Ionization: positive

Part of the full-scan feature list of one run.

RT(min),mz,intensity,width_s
0.71,111.012,2.2e2,4
0.71,112.008,1.7e2,4
0.72,149.955,1.9e2,4
0.74,114.101,3.5e2,3
0.75,131.129,3.3e2,6
0.77,209.010,2.2e2,2
0.77,376.926,2.0e2,2
0.77,878.553,1.9e2,4
0.78,970.468,3.2e2,2
0.78,1054.426,2.6e2,2
0.78,1136.380,2.3e2,2
0.78,1230.310,1.6e2,2
0.79,122.923,1.1e3,4
0.79,632.634,9.1e2,2
0.79,716.593,8.5e2,2
0.79,464.720,6.3e2,2
0.79,800.550,6.3e2,2
0.79,634.634,5.9e2,3
0.79,802.550,5.0e2,2
0.79,884.513,4.5e2,3
0.79,886.508,4.0e2,3
0.79,968.467,3.4e2,2
0.79,124.925,2.1e2,4
0.79,1140.375,2.0e2,2
0.79,290.844,3.0e3,3
0.79,206.881,1.8e3,3
0.79,542.717,1.2e3,3
0.79,292.845,1.0e3,3
0.79,458.759,9.2e2,4
0.79,544.718,6.8e2,4
0.79,208.885,6.4e2,4
0.79,460.759,4.5e2,4
0.79,374.803,1.9e2,3
0.80,601.753,1.9e2,2
0.80,622.618,1.8e2,2
0.81,251.029,1.3e3,3
0.81,181.961,9.3e2,2
0.81,418.945,3.1e2,2
0.81,114.895,2.0e2,2
0.82,222.986,1.6e3,2
0.82,175.116,8.1e2,3
0.82,213.074,7.0e2,2
0.83,185.033,9.8e2,2
0.83,296.064,4.3e2,2
0.83,222.031,1.8e2,2
0.84,381.074,2.1e2,5
0.84,323.940,1.8e2,3
0.84,341.814,1.7e2,2
0.85,104.100,6.8e2,4
0.85,147.075,4.8e2,3
0.85,258.109,2.2e2,4
0.85,174.896,1.6e2,2
0.86,148.060,5.2e2,6
0.86,214.060,1.9e2,3
0.87,219.025,1.8e2,4
0.87,159.077,1.7e2,3
0.89,455.105,9.8e2,3
0.90,353.079,3.8e2,3
0.91,323.071,3.5e2,2
0.91,516.997,2.5e2,3
0.91,859.098,1.9e2,5
0.92,458.178,5.7e2,2
0.93,723.175,6.4e2,3
0.93,383.074,6.4e2,5
0.93,490.168,5.3e2,5
0.93,325.108,5.2e2,4
0.93,783.194,4.0e2,2
0.93,1065.278,3.6e2,2
0.93,343.119,3.0e2,2
0.93,127.040,2.6e2,3
0.93,130.050,2.5e2,8
0.93,804.092,2.4e2,2
0.93,279.046,2.2e2,3
0.93,145.051,1.9e2,2
0.93,424.034,1.8e2,2
0.93,384.054,1.7e2,4
0.93,1146.194,1.7e2,2
0.94,543.118,8.2e2,3
0.94,344.080,7.0e2,2
0.94,182.030,5.9e2,2
0.94,461.987,4.0e2,3
0.94,448.159,2.2e2,3
0.94,256.081,1.9e2,2
0.94,482.094,1.7e2,2
0.94,118.033,1.7e2,2
0.94,163.061,1.6e2,3
0.94,124.041,1.6e2,2
0.95,664.099,4.6e2,3
0.95,499.942,2.0e2,4
0.96,104.106,2.8e2,9
1.08,435.947,1.8e2,14
1.19,318.037,5.2e2,23
1.21,334.001,1.8e2,9
1.29,182.031,3.9e2,2
1.29,344.079,3.7e2,3
1.30,130.086,2.0e2,3
1.30,118.086,1.8e2,3
1.34,334.001,1.9e2,28
1.44,150.059,2.6e2,6
1.45,308.077,1.8e3,5
